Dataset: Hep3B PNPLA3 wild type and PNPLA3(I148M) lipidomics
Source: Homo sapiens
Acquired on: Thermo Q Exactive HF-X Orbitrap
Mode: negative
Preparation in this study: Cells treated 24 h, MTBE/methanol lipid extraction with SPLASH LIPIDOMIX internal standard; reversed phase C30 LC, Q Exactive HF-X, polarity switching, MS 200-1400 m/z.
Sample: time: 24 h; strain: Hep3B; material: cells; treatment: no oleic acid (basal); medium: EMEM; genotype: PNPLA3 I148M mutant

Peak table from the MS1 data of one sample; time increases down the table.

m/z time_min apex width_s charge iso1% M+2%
830.6065 16.47 2.6e5 6 1 54 -
1134.7864 16.47 2.3e5 6 1 64 30
812.6193 16.47 1.7e5 13 - - -
1316.7671 16.47 1.7e5 6 1 75 33
1170.7656 16.47 1.4e5 5 1 65 54
1264.7516 16.47 5.5e4 5 1 86 -
1494.9406 16.49 9.9e4 6 1 92 45
1384.7542 16.49 4.9e4 6 1 95 -
1044.7572 16.49 4.8e4 4 - - -
760.6083 16.50 2.8e5 5 1 51 -
940.6830 16.50 5.2e4 18 - - -
910.6594 16.52 3.0e5 8 1 59 -
839.6196 16.52 4.4e4 20 - - -
632.5984 16.53 1.3e5 5 1 42 -
695.5951 16.53 1.3e5 6 1 43 -
685.5435 16.53 6.8e4 5 1 39 -
753.5313 16.53 5.5e4 5 1 40 -
482.3357 16.53 4.4e4 15 - - -
898.6992 16.55 3.8e5 6 1 62 21
874.7000 16.55 3.6e5 6 1 46 15
668.5763 16.55 1.4e5 6 1 40 33
796.6674 16.55 1.1e5 5 - - -
852.6937 16.55 8.0e4 6 1 54 -
966.6859 16.55 7.7e4 6 1 53 -
248.9449 16.55 4.6e4 10 - - -
792.5808 16.55 4.2e4 5 - - -
828.6934 16.55 4.0e4 4 - - -
1291.8616 16.56 2.1e5 6 1 78 29
835.6811 16.58 5.6e4 18 - - -
863.6380 16.58 4.8e4 8 - - -
708.6146 16.59 8.9e4 6 - - -
274.9768 16.59 4.3e4 15 - - -
730.5764 16.61 1.6e5 7 1 50 -
776.6025 16.61 8.7e4 5 - - -
662.6097 16.61 4.8e4 5 - - -
1613.3679 16.61 4.3e4 4 - - -
824.6179 16.63 3.5e5 8 1 54 16
1208.8235 16.64 4.6e4 6 1 81 -
786.6012 16.66 2.1e5 10 - - -
242.9944 16.66 5.5e4 34 - - -
678.5501 16.66 5.1e4 7 - - -
734.5919 16.67 1.1e5 5 - - -
624.5931 16.67 1.0e5 5 - - -
1397.8875 16.67 9.5e4 10 1 66 -
939.6801 16.67 7.4e4 25 - - -
455.4107 16.67 5.4e4 13 - - -
1165.7670 16.67 5.3e4 17 1 90 -
848.6161 16.69 3.3e5 6 1 52 -
666.6037 16.69 1.8e5 5 - - -
796.6295 16.69 1.7e5 5 - - -
778.6566 16.69 1.6e5 5 - - -
728.6414 16.69 1.4e5 6 1 54 -
1080.7226 16.69 7.3e4 4 - - -
859.6294 16.69 5.0e4 21 - - -
372.9015 16.69 4.4e4 61 - - -
582.8806 16.69 4.4e4 25 - - -
654.6048 16.70 1.2e5 6 - - -
214.4800 16.70 1.1e5 7 - - -
1340.2400 16.70 1.0e5 4 1 128 -
830.5923 16.70 9.8e4 41 1 63 -
787.6054 16.70 9.4e4 11 - - -
722.5912 16.70 9.4e4 7 - - -
1330.2106 16.70 8.3e4 5 1 130 80
861.5976 16.70 8.1e4 6 - - -
687.3384 16.70 8.1e4 6 - - -
280.9829 16.70 6.8e4 24 - - -
221.8784 16.70 6.8e4 46 - - -
786.6606 16.70 6.2e4 14 - - -
285.2071 16.70 5.0e4 8 - - -
359.0707 16.70 5.0e4 108 - - -
962.6870 16.70 4.7e4 12 - - -
648.4691 16.70 4.2e4 22 - - -
311.1686 16.72 2.3e5 345 - - -
539.5045 16.72 7.1e4 15 - - -
332.9218 16.72 5.2e4 10 - - -
402.9844 16.72 4.5e4 14 - - -
981.6508 16.73 1.1e5 18 - - -
876.6512 16.73 7.0e4 8 - - -
244.9004 16.73 6.1e4 53 - - -
1086.7280 16.73 5.1e4 10 - - -
1210.8050 16.73 5.1e4 9 - - -
972.7358 16.73 4.3e4 6 - - -
750.5289 16.73 4.1e4 11 - - -
297.0590 16.73 3.9e4 22 - - -
785.6521 16.75 1.7e5 14 - - -
244.9851 16.75 1.4e5 517 - - -
719.5871 16.75 8.5e4 20 - - -
874.6543 16.75 6.6e4 15 - - -
314.1122 16.75 5.1e4 46 - - -
812.5847 16.75 4.0e4 7 - - -
1001.8420 16.76 7.3e4 5 1 50 -
874.5955 16.76 6.3e4 5 - - -
797.6488 16.76 5.5e4 10 - - -
938.6843 16.76 4.0e4 17 - - -
913.6634 16.78 3.4e5 18 1 60 -
826.6772 16.78 3.1e5 5 1 52 13
991.9027 16.78 1.1e5 6 1 62 -
1029.8707 16.78 1.1e5 13 1 34 -
1059.8904 16.78 9.9e4 5 1 90 -
862.6571 16.78 8.5e4 5 1 52 50
736.5855 16.78 5.6e4 5 - - -
1125.8485 16.78 5.2e4 7 - - -
868.6884 16.78 4.7e4 4 - - -
940.6706 16.79 2.7e5 5 1 59 17
732.5919 16.79 8.5e4 9 1 46 -
1049.6380 16.79 5.4e4 17 - - -
1008.6600 16.79 5.1e4 4 - - -
1182.8091 16.81 8.4e4 6 1 92 -
758.6076 16.82 1.6e5 8 1 53 -
950.6914 16.84 3.8e5 5 1 53 21
858.6251 16.84 9.8e4 23 - - -
900.6482 16.85 1.1e5 7 1 74 -
836.6972 16.85 8.5e4 6 1 67 -
899.6949 16.85 7.6e4 7 - - -
915.6708 16.85 7.2e4 20 - - -
1018.6796 16.85 5.0e4 5 - - -
802.6147 16.85 3.8e4 10 - - -
446.9057 16.87 9.3e4 47 - - -
678.6040 16.87 8.2e4 5 1 41 -
982.6539 16.87 6.8e4 14 - - -
736.6352 16.87 3.8e4 5 - - -
780.5819 16.88 3.3e5 5 1 47 19
752.6416 16.88 5.8e4 5 - - -
348.9540 16.88 5.8e4 15 - - -
874.6572 16.88 4.7e4 5 - - -
1427.8967 16.88 4.2e4 5 1 71 -
809.6393 16.90 9.6e4 8 1 66 -
741.6523 16.90 9.1e4 8 - - -
1057.7485 16.90 9.0e4 13 1 94 -
851.6364 16.90 4.9e4 13 - - -
520.9098 16.91 1.0e5 48 - - -
708.6081 16.91 7.7e4 6 - - -
698.6308 16.91 4.8e4 9 - - -
728.6421 16.91 4.7e4 12 - - -
400.9091 16.91 4.1e4 27 - - -
1083.7632 16.93 1.4e5 10 - - -
764.6073 16.93 6.5e4 8 - - -
1044.8558 16.93 4.5e4 19 - - -
853.6513 16.93 4.3e4 14 - - -
212.9104 16.94 2.1e5 48 - - -
339.1998 16.94 1.0e5 226 - - -
368.9614 16.94 7.4e4 35 - - -
936.6706 16.94 5.9e4 18 1 55 -
812.6199 16.94 4.6e4 11 - - -
1194.8093 16.96 1.8e5 9 1 67 35
824.6187 16.96 1.1e5 7 - - -
962.6085 16.96 4.3e4 6 - - -
894.6197 16.97 1.0e5 9 1 61 -
1084.7661 16.97 8.0e4 11 1 47 -
796.6296 16.97 5.6e4 13 - - -
697.6126 16.97 4.9e4 5 - - -
275.0762 16.97 4.4e4 32 - - -
748.6075 16.99 3.6e5 6 1 53 12
680.6199 16.99 3.6e5 6 1 52 14
763.6035 16.99 1.2e5 16 - - -
808.6240 16.99 4.4e4 6 - - -
706.6359 17.00 1.2e5 6 1 65 -
774.6230 17.00 1.1e5 5 1 56 -
621.6009 17.00 1.0e5 5 - - -
778.6387 17.02 5.7e4 18 - - -
766.5393 17.03 4.3e4 6 - - -
315.2539 17.03 3.9e4 59 - - -
741.5689 17.03 3.9e4 6 - - -
839.6205 17.05 5.5e4 32 - - -
747.6153 17.06 2.1e5 75 - - -
942.6190 17.06 1.1e5 6 1 69 -
1060.6500 17.06 1.0e5 5 - - -
941.6550 17.06 6.2e4 4 - - -
674.4841 17.06 5.0e4 48 - - -
986.6465 17.06 4.2e4 4 - - -
426.4036 17.06 3.9e4 5 - - -
992.6632 17.08 2.7e5 5 1 57 21
970.6661 17.08 1.3e5 4 1 64 -
771.6398 17.08 8.5e4 6 1 60 48
227.0922 17.08 6.6e4 11 - - -
1097.8595 17.08 6.1e4 13 - - -
942.7239 17.08 5.9e4 4 - - -
582.5303 17.08 5.1e4 13 - - -
1007.8962 17.08 4.7e4 32 - - -
362.9412 17.08 4.3e4 124 - - -
766.6179 17.09 2.3e5 6 1 66 -
698.6311 17.09 1.6e5 5 1 63 -
214.4821 17.09 1.3e5 13 - - -
954.6977 17.09 1.2e5 15 1 28 -
452.9227 17.09 9.0e4 48 - - -
710.6491 17.09 7.0e4 8 - - -
770.5737 17.09 6.6e4 105 - - -
1479.8913 17.09 6.4e4 4 1 96 -
692.2966 17.09 5.9e4 4 - - -
265.1478 17.09 4.5e4 23 - - -
235.9314 17.09 4.2e4 5 - - -
1411.9039 17.11 3.0e5 5 1 73 38
778.6108 17.11 9.3e4 6 1 71 -
778.6541 17.11 9.2e4 4 - - -
514.8928 17.11 7.8e4 11 - - -
984.7360 17.11 7.0e4 11 - - -
678.5483 17.11 6.6e4 51 - - -
302.8306 17.11 5.3e4 9 - - -
297.2434 17.11 4.5e4 8 - - -
902.6626 17.11 4.0e4 5 - - -
650.5170 17.11 3.9e4 49 - - -
920.6753 17.12 1.1e5 17 1 61 -
825.6864 17.12 1.0e5 10 - - -
1021.6818 17.12 8.0e4 11 1 66 -
297.1528 17.12 7.0e4 340 - - -
303.9134 17.12 5.8e4 13 - - -
882.7046 17.12 4.6e4 5 - - -
1089.6687 17.12 4.5e4 10 - - -
844.6463 17.12 4.3e4 26 - - -
953.6939 17.14 2.4e5 15 - - -
868.6047 17.14 1.6e5 6 - - -
1009.7476 17.14 1.1e5 11 1 70 -
781.6071 17.14 8.6e4 62 - - -
736.5848 17.14 7.1e4 7 - - -
743.6333 17.14 4.9e4 11 - - -
1224.8192 17.15 1.7e5 4 1 71 26
983.7314 17.15 7.2e4 14 - - -
212.9644 17.15 4.3e4 30 - - -
847.6897 17.17 1.3e5 11 - - -
274.9767 17.18 5.6e4 21 - - -
763.6028 17.20 1.1e5 7 - - -
884.7200 17.20 6.9e4 4 - - -
705.5761 17.20 5.2e4 28 - - -
248.9450 17.20 4.3e4 10 - - -
696.6069 17.23 1.2e5 5 1 54 32
723.6263 17.23 1.2e5 5 1 49 -
660.6301 17.23 5.2e4 4 - - -
668.6203 17.24 3.4e5 6 1 41 8
736.6092 17.24 2.7e5 6 1 53 12
872.6383 17.24 2.5e5 18 - - -
804.6335 17.24 6.8e4 6 - - -
690.6403 17.24 5.9e4 6 1 68 -
820.6455 17.26 1.2e5 22 - - -
778.6375 17.26 7.3e4 13 - - -
736.6464 17.26 7.1e4 5 1 50 -
658.4776 17.27 4.8e4 19 - - -
1035.7630 17.27 4.7e4 16 - - -
957.6612 17.27 4.1e4 12 - - -
918.6191 17.29 2.7e5 6 1 50 26
986.6069 17.29 9.1e4 5 1 48 -
860.1503 17.29 4.0e4 13 - - -
531.4083 17.29 4.0e4 56 - - -
695.6379 17.30 1.2e5 5 - - -
897.6795 17.30 1.0e5 22 - - -
891.6714 17.30 5.4e4 22 - - -
962.6858 17.30 4.7e4 17 1 71 -
1194.6136 17.30 4.1e4 18 - - -
996.6697 17.32 2.4e5 15 - - -
873.6415 17.32 1.4e5 20 - - -
821.6490 17.32 6.7e4 22 - - -
911.7062 17.32 4.9e4 14 - - -
1261.5944 17.32 4.1e4 6 - - -
849.6620 17.33 1.3e5 15 - - -
1001.8415 17.33 1.1e5 7 1 73 48
870.7032 17.33 7.6e4 4 - - -
1199.6283 17.33 5.5e4 20 - - -
956.6575 17.33 5.3e4 18 - - -
511.4732 17.33 4.8e4 43 - - -
553.5212 17.33 4.6e4 25 - - -
1011.6405 17.33 4.5e4 15 - - -
867.0854 17.33 4.5e4 19 - - -
859.2351 17.33 4.4e4 13 - - -
896.7206 17.33 4.4e4 6 - - -
1028.8657 17.35 3.1e5 14 1 48 15
890.6716 17.35 1.4e5 24 - - -
943.6528 17.35 8.2e4 15 - - -
1125.8497 17.35 7.2e4 6 1 93 -
869.6078 17.35 6.9e4 10 - - -
795.6353 17.35 6.8e4 31 - - -
917.6500 17.35 6.4e4 14 - - -
982.6721 17.35 5.5e4 20 - - -
945.7274 17.35 5.2e4 14 - - -
1012.6481 17.35 4.7e4 15 - - -
1008.8949 17.35 4.6e4 16 - - -
898.6829 17.35 4.1e4 19 - - -
509.4937 17.36 2.9e5 133 - - -
991.9022 17.36 2.1e5 6 1 65 -
1063.6538 17.36 2.0e5 17 1 61 24
1059.8898 17.36 1.7e5 7 1 77 31
989.6503 17.36 1.4e5 13 1 57 -
964.7029 17.36 1.2e5 19 1 51 -
1131.6407 17.36 9.8e4 15 1 78 -
997.6720 17.36 8.2e4 15 - - -
1057.6362 17.36 7.9e4 17 1 65 -
973.6710 17.36 6.5e4 10 1 80 -
936.5941 17.36 6.1e4 8 - - -
1674.3796 17.36 6.0e4 10 1 107 -
567.5361 17.36 5.8e4 25 - - -
847.6629 17.36 5.3e4 19 - - -
367.9065 17.36 4.7e4 90 - - -
1079.6276 17.36 4.6e4 17 - - -
860.1679 17.36 4.1e4 6 - - -
472.0823 17.36 4.1e4 7 - - -
780.6343 17.38 2.3e5 5 1 42 -
712.6464 17.38 2.2e5 5 1 40 -
896.6759 17.38 2.1e5 21 - - -
858.7071 17.38 7.4e4 4 - - -
713.5377 17.38 6.8e4 61 - - -
1193.6095 17.38 4.6e4 21 - - -
788.6169 17.38 4.1e4 11 - - -
1041.6600 17.38 4.1e4 15 - - -
912.7099 17.38 3.9e4 14 - - -
995.6659 17.39 3.8e5 17 - - -
1276.8116 17.39 1.1e5 5 1 74 -
1125.6229 17.39 8.2e4 14 - - -
685.5055 17.39 7.7e4 74 - - -
944.6623 17.39 5.6e4 13 - - -
986.7584 17.39 5.1e4 11 - - -
859.6114 17.39 4.3e4 9 - - -
1200.6312 17.39 4.2e4 19 - - -
664.6248 17.41 2.0e5 6 1 51 20
732.6132 17.41 1.2e5 5 1 47 -
863.7038 17.41 8.4e4 14 - - -
795.5924 17.41 7.0e4 19 1 51 -
922.6900 17.41 5.0e4 28 1 60 -
697.6101 17.42 3.2e5 7 1 43 20
634.6143 17.42 2.3e5 7 - - -
541.4830 17.42 4.4e4 21 - - -
670.5913 17.43 3.7e5 7 1 50 38
639.5927 17.43 4.2e4 24 - - -
710.6275 17.45 2.0e5 5 1 54 -
778.6162 17.45 1.8e5 5 1 42 -
668.6202 17.45 1.4e5 5 - - -
794.5968 17.45 1.2e5 6 - - -
510.4971 17.45 9.6e4 121 - - -
840.6515 17.45 8.8e4 5 - - -
876.6842 17.45 6.6e4 11 1 39 -
894.6202 17.45 6.1e4 11 1 55 -
230.9858 17.45 4.5e4 27 - - -
635.6168 17.47 8.7e4 7 - - -
801.6784 17.47 5.0e4 9 - - -
850.6703 17.47 4.4e4 9 - - -
1378.1083 17.48 1.3e5 7 1 113 46
1300.0924 17.48 4.3e4 5 - - -
862.6539 17.50 1.2e5 23 1 58 -
1290.1519 17.50 8.1e4 5 1 68 -
902.7312 17.50 3.9e4 7 - - -
662.6098 17.51 9.1e4 5 1 45 -
1327.1114 17.51 5.1e4 4 - - -
870.7041 17.54 3.7e5 9 1 53 16
694.6348 17.54 8.5e4 5 - - -
764.6038 17.54 7.1e4 7 - - -
938.6875 17.55 1.6e5 16 1 62 -
678.6407 17.58 2.8e5 5 1 51 -
762.5977 17.60 2.1e5 23 - - -
866.6645 17.60 1.5e5 29 - - -
1046.7733 17.60 5.3e4 4 1 62 -
876.6473 17.60 4.8e4 9 1 60 -
248.9450 17.60 4.6e4 19 - - -
249.0339 17.61 3.9e4 21 - - -
723.6260 17.63 7.8e4 5 1 45 -
696.6067 17.63 6.7e4 4 - - -
758.6088 17.64 7.3e4 7 1 69 -
784.6227 17.66 1.7e5 8 1 62 -
814.6351 17.67 2.1e5 9 1 57 20
834.6286 17.67 1.9e5 6 1 71 21
674.6452 17.67 1.7e5 5 1 43 -
867.6686 17.67 9.3e4 28 - - -
854.7063 17.67 4.2e4 6 - - -
737.6417 17.69 3.8e5 6 1 51 15
900.7156 17.69 2.2e5 5 1 52 -
385.9386 17.71 4.1e4 22 - - -
652.6253 17.72 2.4e5 6 1 48 10
720.6153 17.72 1.5e5 5 1 45 -
704.6568 17.72 4.1e4 11 - - -
1085.7791 17.75 7.0e4 9 1 77 45
910.7356 17.75 4.8e4 5 1 48 -
242.9944 17.75 4.4e4 51 - - -
682.6363 17.77 2.1e5 5 1 44 -
750.6238 17.77 1.7e5 7 1 55 19
985.7482 17.77 1.1e5 7 1 63 24
864.6495 17.77 1.0e5 7 1 52 -
1011.7637 17.79 3.1e5 9 1 73 25
1368.9058 17.80 4.2e4 13 - - -
760.6209 17.80 4.0e4 7 - - -
1037.7795 17.82 2.5e5 9 1 77 24
786.6382 17.82 8.2e4 8 - - -
710.6510 17.82 4.3e4 18 - - -
878.6649 17.86 1.0e5 6 1 63 -
234.9291 17.86 9.5e4 138 - - -
260.9160 17.86 5.2e4 10 - - -
446.9056 17.88 1.3e5 14 - - -
1367.9000 17.88 6.1e4 12 - - -
792.6175 17.88 4.9e4 8 - - -
215.1285 17.88 4.2e4 48 - - -
374.9063 17.88 4.0e4 11 - - -
747.6306 17.89 3.1e5 3 1 20 -
854.6636 17.89 2.7e5 7 1 55 24
1344.2691 17.89 1.9e5 3 1 83 -
1335.2479 17.89 1.4e5 3 - - -
1334.2424 17.89 8.9e4 4 - - -
852.6493 17.89 8.3e4 6 1 66 -
302.8286 17.89 6.8e4 6 - - -
941.6969 17.89 6.4e4 21 - - -
582.8808 17.89 6.3e4 15 - - -
728.5578 17.89 5.6e4 5 - - -
212.9988 17.89 5.5e4 8 - - -
288.1398 17.89 5.1e4 14 - - -
326.1874 17.89 4.9e4 8 - - -
812.5852 17.89 4.6e4 64 - - -
